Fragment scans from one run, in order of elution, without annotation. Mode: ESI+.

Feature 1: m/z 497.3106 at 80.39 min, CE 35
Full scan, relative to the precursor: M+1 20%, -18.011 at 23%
LOW (below 15%)	159.119 / 165.030 / 173.112 / 181.093 / 185.201 / 199.140 / 201.192 / 225.202 / 243.252 / 259.195 / 277.303 / 285.167 / 303.199 / 315.392 / 317.228 / 325.250 / 333.238 / 353.273 / 369.341 / 375.405 / 377.332 / 478.856
MID (15-50%)	261.265 / 351.382 / 443.319 / 461.343
HIGH (above 50% of base peak)	335.338 / 479.494

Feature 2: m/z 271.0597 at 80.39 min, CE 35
LOW (below 15%)	81.113 / 94.947 / 97.095 / 121.020 / 129.043 / 133.158 / 143.003 / 156.934 / 161.091 / 170.947 / 173.044 / 175.131 / 187.069 / 193.166 / 197.216 / 201.136 / 203.090 / 211.060 / 213.071 / 215.184 / 227.249 / 230.147 / 242.006 / 243.219 / 252.122
MID (15-50%)	153.060 / 229.122
HIGH (above 50% of base peak)	253.204

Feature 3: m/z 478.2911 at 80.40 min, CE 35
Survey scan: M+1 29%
LOW (below 15%)	155.143 / 263.314 / 305.103 / 308.202 / 416.970 / 419.087 / 430.459 / 434.357 / 449.658 / 461.356 / 469.196
HIGH (above 50% of base peak)	337.372 / 460.233

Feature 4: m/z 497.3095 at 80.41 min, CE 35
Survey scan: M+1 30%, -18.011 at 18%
LOW (below 15%)	159.141 / 163.004 / 171.020 / 182.997 / 201.046 / 241.178 / 243.199 / 259.112 / 261.255 / 277.256 / 279.250 / 303.282 / 313.341 / 315.380 / 327.293 / 333.296 / 341.415 / 345.368 / 363.278 / 377.328 / 387.338 / 425.308
MID (15-50%)	351.318 / 369.326 / 443.449 / 461.380
HIGH (above 50% of base peak)	335.236 / 479.221

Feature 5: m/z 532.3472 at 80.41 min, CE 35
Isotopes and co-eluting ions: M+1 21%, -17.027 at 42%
LOW (below 15%)	189.195 / 279.137 / 320.979 / 335.044 / 343.380 / 392.197 / 400.420 / 405.492 / 429.041 / 444.136 / 451.549 / 474.749 / 486.505 / 488.464 / 490.524 / 499.582 / 502.827 / 508.792 / 511.514
MID (15-50%)	459.942 / 461.451 / 487.440 / 496.268 / 513.497 / 515.504
HIGH (above 50% of base peak)	353.375 / 497.364 / 514.548

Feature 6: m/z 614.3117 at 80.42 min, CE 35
LOW (below 15%)	233.111 / 345.201 / 379.237 / 415.900 / 487.320 / 533.323 / 541.191 / 568.178 / 578.154 / 581.820
MID (15-50%)	241.222 / 311.280 / 363.312 / 385.349 / 389.458 / 401.330 / 430.179 / 467.334 / 483.094 / 531.521 / 539.569 / 551.533 / 552.545 / 554.537 / 583.877 / 597.481
HIGH (above 50% of base peak)	595.506 / 596.215

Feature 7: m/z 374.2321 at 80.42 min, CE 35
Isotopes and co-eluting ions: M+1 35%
LOW (below 15%)	122.115 / 127.915 / 153.076 / 154.020 / 173.147 / 179.232 / 207.027 / 214.104 / 224.152 / 230.224 / 254.268 / 268.315 / 271.238 / 286.112 / 297.228 / 312.221 / 328.269 / 332.101 / 333.234 / 341.214 / 364.697
HIGH (above 50% of base peak)	326.377 / 356.381

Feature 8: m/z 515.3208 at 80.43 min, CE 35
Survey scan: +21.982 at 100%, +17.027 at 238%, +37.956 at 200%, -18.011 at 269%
LOW (below 15%)	219.267 / 249.220 / 267.229 / 277.303 / 293.162 / 313.125 / 317.116 / 323.037 / 327.385 / 351.411 / 353.309 / 361.348 / 365.092 / 366.971 / 381.215 / 389.717 / 405.302 / 407.252 / 427.274 / 443.018 / 457.471 / 471.236 / 476.973 / 479.248 / 485.230 / 505.928
MID (15-50%)	496.431
HIGH (above 50% of base peak)	497.296

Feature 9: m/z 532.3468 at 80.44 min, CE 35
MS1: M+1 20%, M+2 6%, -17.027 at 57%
LOW (below 15%)	201.086 / 243.221 / 261.283 / 281.246 / 307.908 / 350.283 / 389.220 / 404.359 / 406.332 / 417.451 / 421.295 / 434.328 / 458.743 / 471.208 / 472.095 / 474.070 / 474.993 / 477.565 / 493.248 / 498.579 / 511.224 / 513.415 / 515.400 / 523.502
MID (15-50%)	335.383
HIGH (above 50% of base peak)	353.306 / 497.412 / 514.518

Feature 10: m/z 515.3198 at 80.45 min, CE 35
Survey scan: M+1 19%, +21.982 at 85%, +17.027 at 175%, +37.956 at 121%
LOW (below 15%)	183.051 / 197.198 / 317.049 / 329.078 / 331.320 / 339.253 / 342.725 / 347.200 / 349.344 / 375.825 / 379.050 / 385.277 / 387.204 / 423.485 / 425.233 / 427.313 / 429.142 / 437.437 / 455.469 / 459.286 / 461.407 / 479.439 / 483.211 / 506.095
MID (15-50%)	469.277 / 496.810 / 498.493
HIGH (above 50% of base peak)	497.438

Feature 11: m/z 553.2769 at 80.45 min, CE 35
LOW (below 15%)	191.101 / 210.906 / 223.169 / 239.166 / 293.143 / 307.181 / 325.268 / 334.278 / 351.265 / 355.409 / 377.016 / 379.051 / 398.326 / 410.156 / 413.197 / 439.155 / 465.496 / 478.954 / 495.545 / 497.332 / 509.299 / 517.490 / 523.403 / 544.058
MID (15-50%)	493.128 / 507.297 / 534.493
HIGH (above 50% of base peak)	535.454

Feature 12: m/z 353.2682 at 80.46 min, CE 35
LOW (below 15%)	109.113 / 134.993 / 137.001 / 145.024 / 146.953 / 149.129 / 151.088 / 159.038 / 161.065 / 163.008 / 173.146 / 177.141 / 187.097 / 201.196 / 215.149 / 233.230 / 245.238 / 263.236 / 279.297 / 317.222
MID (15-50%)	243.253
HIGH (above 50% of base peak)	261.189 / 335.242

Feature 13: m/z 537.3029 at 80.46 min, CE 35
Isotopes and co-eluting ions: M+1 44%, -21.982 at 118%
LOW (below 15%)	282.221 / 294.260 / 301.162 / 303.170 / 304.250 / 321.335 / 329.141 / 355.283 / 365.240 / 427.466 / 439.413 / 469.390 / 477.332 / 483.385 / 492.528 / 493.527 / 505.483 / 509.465 / 520.307
MID (15-50%)	184.964 / 375.355 / 481.374 / 491.539 / 518.663 / 527.759
HIGH (above 50% of base peak)	203.065 / 259.130 / 519.472

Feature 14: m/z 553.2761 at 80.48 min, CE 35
LOW (below 15%)	227.048 / 281.027 / 314.124 / 335.140 / 373.366 / 383.373 / 389.202 / 423.789 / 426.286 / 443.461 / 486.741 / 495.467 / 497.381 / 523.247
MID (15-50%)	293.167 / 317.277 / 369.012 / 388.209 / 405.352 / 419.141 / 453.134 / 479.025 / 507.383 / 515.173 / 517.314 / 534.653 / 544.353
HIGH (above 50% of base peak)	535.578

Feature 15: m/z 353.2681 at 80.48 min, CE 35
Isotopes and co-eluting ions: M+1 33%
LOW (below 15%)	137.134 / 147.089 / 149.175 / 151.124 / 161.151 / 163.129 / 173.139 / 177.143 / 187.206 / 233.157 / 263.165 / 279.304 / 317.253
MID (15-50%)	243.183
HIGH (above 50% of base peak)	261.250 / 335.324

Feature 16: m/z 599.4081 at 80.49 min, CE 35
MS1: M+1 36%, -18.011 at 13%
LOW (below 15%)	181.175 / 203.232 / 211.206 / 233.280 / 247.214 / 259.137 / 273.339 / 313.292 / 339.273 / 364.302 / 373.108 / 377.222 / 419.422 / 427.320 / 441.470 / 459.473 / 481.368 / 525.498 / 546.570
MID (15-50%)	209.162 / 299.199 / 391.344 / 553.367 / 563.489 / 580.779
HIGH (above 50% of base peak)	221.068 / 507.363 / 581.531

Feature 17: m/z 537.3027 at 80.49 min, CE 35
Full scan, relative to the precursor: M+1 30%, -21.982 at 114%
LOW (below 15%)	293.260 / 299.367 / 319.071 / 335.306 / 351.345 / 376.301 / 394.427 / 403.193 / 414.277 / 429.454 / 451.928 / 505.969
MID (15-50%)	185.048 / 301.185 / 364.193 / 431.411 / 477.555 / 480.294 / 481.396 / 491.263 / 495.379 / 501.346 / 518.697 / 528.559
HIGH (above 50% of base peak)	203.035 / 259.142 / 375.412 / 519.484

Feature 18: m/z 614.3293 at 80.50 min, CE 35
LOW (below 15%)	259.236 / 356.413 / 377.966 / 383.187 / 413.259 / 467.561 / 476.388 / 497.245 / 498.488 / 500.325 / 508.487 / 520.243 / 521.394 / 534.165 / 540.660 / 551.068 / 570.057 / 571.350 / 584.249
MID (15-50%)	409.677 / 567.898 / 570.739 / 573.482 / 577.239 / 582.106 / 597.484
HIGH (above 50% of base peak)	595.536 / 596.477

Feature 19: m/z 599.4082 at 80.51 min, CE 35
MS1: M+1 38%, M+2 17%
LOW (below 15%)	211.157 / 233.168 / 247.213 / 263.206 / 267.036 / 281.264 / 285.190 / 299.336 / 301.148 / 313.252 / 342.294 / 347.333 / 364.380 / 373.262 / 377.324 / 387.305 / 401.143 / 427.351 / 441.249 / 525.399 / 563.431 / 580.785 / 582.303
MID (15-50%)	221.139 / 391.260
HIGH (above 50% of base peak)	507.375 / 553.399 / 581.488

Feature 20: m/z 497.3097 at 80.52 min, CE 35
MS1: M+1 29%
LOW (below 15%)	159.029 / 171.134 / 201.165 / 242.226 / 261.314 / 262.298 / 318.338 / 324.363 / 327.303 / 334.258 / 342.373 / 351.267 / 354.299 / 362.373 / 369.240 / 378.408 / 388.251 / 390.279 / 394.359 / 406.388 / 443.402
MID (15-50%)	335.328 / 352.201 / 370.386 / 444.387 / 462.412
HIGH (above 50% of base peak)	336.292 / 480.378

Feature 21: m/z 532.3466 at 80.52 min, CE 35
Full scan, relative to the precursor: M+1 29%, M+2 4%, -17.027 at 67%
LOW (below 15%)	277.189 / 298.082 / 305.331 / 317.177 / 335.414 / 337.402 / 351.274 / 369.080 / 389.342 / 401.293 / 407.364 / 413.348 / 444.368 / 447.388 / 469.281 / 476.512 / 485.957 / 489.297 / 496.949 / 497.589 / 504.494
MID (15-50%)	353.221 / 393.289 / 470.396 / 516.080
HIGH (above 50% of base peak)	354.302 / 498.484 / 515.189

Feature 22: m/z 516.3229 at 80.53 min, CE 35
LOW (below 15%)	187.156 / 333.403 / 345.281 / 382.326 / 439.419 / 470.498 / 493.520
MID (15-50%)	148.092 / 191.197 / 266.707 / 293.312 / 326.180 / 328.273 / 353.297 / 354.320 / 383.449 / 402.427 / 411.387 / 420.464 / 462.395 / 473.424 / 474.744 / 480.401 / 489.232 / 499.531 / 501.361 / 507.511
HIGH (above 50% of base peak)	497.932

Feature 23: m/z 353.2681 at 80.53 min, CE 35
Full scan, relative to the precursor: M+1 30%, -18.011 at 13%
LOW (below 15%)	123.093 / 135.087 / 147.142 / 149.074 / 159.021 / 161.209 / 163.137 / 173.161 / 177.106 / 187.135 / 233.135 / 244.195 / 263.264 / 279.264 / 280.306 / 297.191 / 313.276 / 317.218 / 318.324
MID (15-50%)	243.188 / 262.232 / 335.324 / 336.286
HIGH (above 50% of base peak)	261.210

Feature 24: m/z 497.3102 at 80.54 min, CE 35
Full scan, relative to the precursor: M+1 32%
LOW (below 15%)	182.136 / 183.129 / 187.204 / 200.172 / 236.280 / 253.274 / 316.353 / 328.316 / 334.291 / 342.344 / 346.364 / 351.435 / 369.167 / 388.286 / 406.431 / 426.483 / 443.504 / 461.482
MID (15-50%)	261.322 / 262.320 / 352.328 / 370.423 / 444.459 / 462.405 / 479.521
HIGH (above 50% of base peak)	335.341 / 336.300 / 480.373

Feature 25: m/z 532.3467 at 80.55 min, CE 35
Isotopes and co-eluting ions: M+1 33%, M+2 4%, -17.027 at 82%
LOW (below 15%)	266.114 / 271.271 / 277.283 / 285.277 / 293.238 / 305.241 / 319.338 / 333.092 / 351.218 / 377.465 / 379.228 / 399.159 / 433.246 / 446.144 / 463.320 / 491.315 / 496.885 / 499.394 / 501.141
MID (15-50%)	352.964 / 354.122 / 393.262 / 487.423 / 497.810 / 514.619 / 516.477
HIGH (above 50% of base peak)	498.422 / 515.398

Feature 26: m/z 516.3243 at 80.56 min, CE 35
LOW (below 15%)	213.037 / 217.148 / 243.220 / 259.309 / 281.142 / 318.688 / 333.327 / 335.319 / 360.259 / 368.121 / 401.982 / 420.434 / 430.332 / 442.495 / 474.287 / 485.430 / 504.865 / 507.271
MID (15-50%)	350.382 / 353.106 / 466.172 / 470.418 / 472.498 / 480.509 / 492.027 / 499.415
HIGH (above 50% of base peak)	497.966 / 498.595

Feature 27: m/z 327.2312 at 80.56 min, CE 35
LOW (below 15%)	97.057 / 111.073 / 123.038 / 129.068 / 137.045 / 155.030 / 163.152 / 175.052 / 177.126 / 191.134 / 203.069 / 213.122 / 215.073 / 217.112 / 227.178 / 229.125 / 231.107 / 243.176 / 245.261 / 249.250 / 251.039 / 257.182 / 271.268 / 281.285 / 291.256 / 299.258
MID (15-50%)	189.156
HIGH (above 50% of base peak)	309.213

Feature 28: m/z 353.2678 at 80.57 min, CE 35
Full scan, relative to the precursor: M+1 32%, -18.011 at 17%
LOW (below 15%)	121.126 / 123.086 / 135.139 / 149.045 / 159.082 / 161.155 / 163.043 / 173.059 / 177.139 / 187.153 / 233.221 / 244.278 / 263.239 / 279.215 / 280.258 / 313.211 / 317.291 / 318.304 / 326.387
MID (15-50%)	243.207 / 262.186 / 335.275 / 336.291
HIGH (above 50% of base peak)	261.220

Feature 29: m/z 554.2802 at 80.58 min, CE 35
LOW (below 15%)	218.249 / 265.170 / 309.141 / 335.347 / 355.296 / 372.885 / 381.324 / 382.274 / 392.155 / 409.180 / 413.717 / 419.492 / 420.473 / 452.399 / 457.048 / 465.418 / 493.496 / 494.518 / 496.291 / 509.497 / 512.430 / 531.161
MID (15-50%)	275.113 / 293.188 / 467.401 / 535.646 / 545.067
HIGH (above 50% of base peak)	536.660

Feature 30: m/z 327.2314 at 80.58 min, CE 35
LOW (below 15%)	109.046 / 123.137 / 129.036 / 137.057 / 143.058 / 151.121 / 163.169 / 165.117 / 174.988 / 177.143 / 191.176 / 203.072 / 213.151 / 215.143 / 217.044 / 227.077 / 229.109 / 231.114 / 243.190 / 245.197 / 249.130 / 250.915 / 257.214 / 281.177 / 285.204
MID (15-50%)	189.129 / 271.160
HIGH (above 50% of base peak)	309.189

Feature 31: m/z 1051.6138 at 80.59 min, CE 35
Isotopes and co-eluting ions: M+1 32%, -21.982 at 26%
MID (15-50%)	423.339 / 469.280 / 559.599 / 585.241 / 604.413 / 640.936 / 670.659 / 715.330 / 795.700 / 814.204 / 824.853 / 852.774 / 861.343 / 867.771 / 876.944 / 938.530 / 949.853 / 976.980 / 987.034 / 1032.731
HIGH (above 50% of base peak)	786.275 / 931.867 / 965.753 / 972.752 / 981.753 / 1007.385 / 1015.432 / 1033.768

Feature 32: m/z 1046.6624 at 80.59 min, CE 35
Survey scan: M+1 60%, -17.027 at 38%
LOW (below 15%)	337.191 / 615.854 / 734.582 / 737.465 / 847.701
MID (15-50%)	354.305 / 407.170 / 568.221 / 578.632 / 584.179 / 679.847 / 780.409 / 788.606 / 790.306 / 883.714 / 884.363 / 901.877 / 904.181 / 928.512 / 955.487 / 975.981 / 992.360 / 1002.258 / 1010.534 / 1018.611
HIGH (above 50% of base peak)	941.987 / 985.255 / 1028.726

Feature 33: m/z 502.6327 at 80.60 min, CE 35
LOW (below 15%)	286.255 / 302.128 / 313.306 / 317.353 / 343.390 / 368.365 / 399.187 / 405.349 / 412.434 / 424.747 / 430.206 / 431.068 / 433.317 / 443.441 / 457.392 / 459.297 / 466.979 / 472.396 / 475.393 / 481.370 / 485.916
MID (15-50%)	340.402 / 341.237 / 417.875 / 455.972 / 458.433
HIGH (above 50% of base peak)	484.239 / 485.272

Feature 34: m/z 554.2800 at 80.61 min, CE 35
LOW (below 15%)	275.052 / 275.983 / 284.000 / 293.253 / 294.096 / 338.689 / 342.411 / 349.371 / 353.261 / 383.322 / 393.449 / 395.346 / 414.234 / 436.313 / 444.697 / 465.249 / 473.483 / 483.358 / 496.214 / 507.335 / 508.247 / 517.972 / 518.712 / 525.403 / 533.073
MID (15-50%)	242.032 / 535.390
HIGH (above 50% of base peak)	536.567

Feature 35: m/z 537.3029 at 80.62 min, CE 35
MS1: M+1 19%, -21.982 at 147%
LOW (below 15%)	298.292 / 356.850 / 358.363 / 370.326 / 371.454 / 391.304 / 446.885 / 450.906 / 457.421 / 462.335 / 464.360 / 471.176 / 482.453 / 497.411 / 521.793
MID (15-50%)	185.037 / 260.221 / 287.321 / 376.294 / 494.322 / 502.833 / 519.458 / 521.072 / 529.408
HIGH (above 50% of base peak)	203.087 / 259.072 / 375.344 / 520.273

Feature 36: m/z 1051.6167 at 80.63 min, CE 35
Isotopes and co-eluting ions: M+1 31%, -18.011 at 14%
LOW (below 15%)	625.542 / 707.319 / 916.511
MID (15-50%)	311.063 / 509.208 / 568.201 / 655.240 / 692.476 / 706.094 / 709.648 / 712.237 / 736.822 / 849.888 / 852.759 / 861.166 / 893.863 / 934.735 / 947.703 / 961.718 / 991.352 / 1032.647 / 1034.901
HIGH (above 50% of base peak)	793.493 / 917.362 / 1003.550 / 1007.673 / 1033.723 / 1043.045

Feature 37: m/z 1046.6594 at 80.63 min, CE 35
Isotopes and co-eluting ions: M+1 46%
LOW (below 15%)	531.311 / 618.303 / 650.933 / 701.697 / 793.720 / 885.213 / 886.333 / 962.449 / 1000.260 / 1002.224 / 1014.620
MID (15-50%)	530.122 / 558.275 / 654.271 / 693.866 / 870.743 / 898.984 / 906.091 / 908.763 / 932.846 / 979.378 / 1003.014 / 1009.431 / 1020.367 / 1023.318
HIGH (above 50% of base peak)	1027.793 / 1028.714

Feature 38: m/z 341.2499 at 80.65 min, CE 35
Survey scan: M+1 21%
LOW (below 15%)	109.134 / 121.133 / 135.106 / 149.051 / 217.071 / 231.189 / 247.299
HIGH (above 50% of base peak)	323.266

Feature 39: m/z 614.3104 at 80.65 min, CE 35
LOW (below 15%)	218.268 / 299.320 / 325.021 / 331.055 / 339.076 / 367.218 / 382.849 / 407.275 / 449.126 / 460.347 / 469.479 / 480.460 / 513.249 / 517.539 / 524.217 / 534.324 / 551.585 / 554.390 / 581.154 / 604.973 / 606.046
MID (15-50%)	353.113 / 532.357 / 533.544 / 567.901 / 597.446
HIGH (above 50% of base peak)	595.553 / 596.462

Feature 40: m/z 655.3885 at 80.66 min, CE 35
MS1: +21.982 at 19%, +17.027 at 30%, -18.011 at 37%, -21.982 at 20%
LOW (below 15%)	225.126 / 269.289 / 351.245 / 379.171 / 418.465 / 447.067 / 449.399 / 474.691 / 489.424 / 490.472 / 493.359 / 520.394 / 533.341 / 587.527 / 590.971 / 596.750 / 597.722 / 599.645 / 610.642 / 613.725 / 619.424 / 623.402 / 625.122 / 627.417
MID (15-50%)	595.314 / 609.390
HIGH (above 50% of base peak)	636.567 / 637.471

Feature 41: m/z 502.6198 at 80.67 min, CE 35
LOW (below 15%)	181.078 / 211.056 / 250.758 / 275.091 / 298.672 / 305.071 / 318.884 / 322.232 / 340.152 / 346.388 / 350.306 / 385.210 / 425.126 / 427.128 / 428.359 / 441.411 / 449.960 / 457.388 / 467.141 / 474.513
MID (15-50%)	327.256 / 335.262 / 387.314 / 442.503 / 472.232 / 493.295
HIGH (above 50% of base peak)	484.443 / 485.270

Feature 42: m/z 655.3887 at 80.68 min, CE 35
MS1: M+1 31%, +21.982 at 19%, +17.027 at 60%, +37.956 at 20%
LOW (below 15%)	292.084 / 312.253 / 321.169 / 329.206 / 365.075 / 438.021 / 447.270 / 449.394 / 451.324 / 455.691 / 491.135 / 517.557 / 519.043 / 537.498 / 554.169 / 555.424 / 559.516 / 567.652 / 573.806 / 580.624 / 594.551 / 613.520 / 623.434 / 638.120
MID (15-50%)	595.479 / 619.395
HIGH (above 50% of base peak)	636.628 / 637.383

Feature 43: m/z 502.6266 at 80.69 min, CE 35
LOW (below 15%)	191.075 / 289.938 / 318.265 / 322.172 / 325.103 / 359.810 / 371.141 / 391.459 / 410.474 / 418.197 / 439.277 / 446.530 / 457.403 / 461.299 / 466.507 / 488.318
MID (15-50%)	319.342 / 341.247 / 347.377 / 355.255 / 362.331 / 389.213 / 392.291 / 428.497 / 458.854 / 471.941 / 485.271
HIGH (above 50% of base peak)	484.350

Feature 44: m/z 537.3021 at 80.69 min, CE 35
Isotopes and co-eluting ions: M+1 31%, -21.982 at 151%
LOW (below 15%)	204.261 / 260.169 / 277.142 / 282.328 / 351.345 / 364.402 / 373.342 / 376.399 / 421.258 / 431.457 / 449.328 / 452.533 / 453.539 / 464.354 / 477.376 / 480.786 / 491.529 / 495.373 / 521.538 / 529.318
MID (15-50%)	184.966 / 308.228 / 375.302 / 481.441 / 519.539 / 520.370
HIGH (above 50% of base peak)	203.067 / 259.106

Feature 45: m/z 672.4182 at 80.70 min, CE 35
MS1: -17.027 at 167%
MID (15-50%)	225.275 / 237.077 / 272.995 / 326.287 / 330.886 / 356.356 / 411.280 / 412.283 / 500.285 / 533.348 / 537.996 / 538.606 / 553.639 / 574.589 / 600.547 / 606.065 / 611.878 / 612.596 / 615.361 / 626.650 / 635.295 / 636.432 / 637.175 / 640.211 / 651.922 / 653.381
HIGH (above 50% of base peak)	654.431 / 663.019

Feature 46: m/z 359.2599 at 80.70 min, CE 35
LOW (below 15%)	106.066 / 134.946 / 149.151 / 153.170 / 175.112 / 202.200 / 245.214 / 247.293 / 259.172 / 265.198 / 277.082 / 277.852 / 281.205 / 301.209 / 317.349 / 323.137 / 331.404 / 342.279 / 349.786
HIGH (above 50% of base peak)	341.346

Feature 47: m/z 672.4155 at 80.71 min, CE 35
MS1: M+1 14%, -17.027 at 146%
LOW (below 15%)	257.143 / 293.072 / 353.095 / 389.930 / 434.281 / 475.231 / 481.309 / 537.929 / 574.629 / 577.076 / 581.849 / 604.080 / 625.423 / 633.077 / 636.072 / 655.561
MID (15-50%)	331.254 / 383.443 / 433.515 / 459.007 / 553.398 / 562.487 / 601.549 / 612.076 / 628.139 / 629.685
HIGH (above 50% of base peak)	653.363 / 654.296

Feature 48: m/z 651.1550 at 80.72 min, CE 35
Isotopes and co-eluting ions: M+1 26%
LOW (below 15%)	403.245 / 433.254 / 475.220 / 565.229 / 632.528 / 633.404
HIGH (above 50% of base peak)	271.069 / 519.131

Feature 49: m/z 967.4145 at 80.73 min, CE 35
MID (15-50%)	359.079 / 579.145 / 602.455 / 623.675 / 631.562 / 670.732 / 704.608 / 811.356 / 819.404 / 826.625 / 832.751 / 876.734 / 880.622 / 886.698 / 892.809 / 907.728 / 908.639 / 917.615 / 919.864 / 922.556 / 948.743 / 950.656
HIGH (above 50% of base peak)	492.130 / 640.502 / 846.738 / 868.395 / 938.361 / 950.028

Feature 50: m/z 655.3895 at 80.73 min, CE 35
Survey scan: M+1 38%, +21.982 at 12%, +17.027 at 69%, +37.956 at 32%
LOW (below 15%)	350.410 / 406.132 / 423.234 / 442.495 / 445.069 / 513.377 / 566.070 / 583.594 / 594.317 / 600.318 / 610.438 / 612.416 / 619.662 / 647.442
MID (15-50%)	335.275 / 389.468 / 399.042 / 447.363 / 501.411 / 515.025 / 517.425 / 568.213 / 588.750 / 596.516 / 638.653 / 639.573 / 640.640
HIGH (above 50% of base peak)	637.667

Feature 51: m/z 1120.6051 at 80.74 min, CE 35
LOW (below 15%)	761.712 / 890.134 / 991.740 / 1038.901 / 1084.718
MID (15-50%)	496.328 / 777.874 / 782.451 / 787.144 / 878.151 / 884.837 / 893.665 / 921.825 / 958.425 / 968.007 / 986.143 / 1037.583 / 1102.472
HIGH (above 50% of base peak)	876.810 / 909.664 / 1101.765 / 1114.848

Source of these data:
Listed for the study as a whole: Petroselinum crispum, blank sample
Instrument: LTQ-FT (Thermo Fisher Scientific)
Run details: cultivar: Paramount; tissue: shoot; organism: Petroselinum crispum; treatment: cultivation shelf grown
Study: LC-MS analysis of parsley
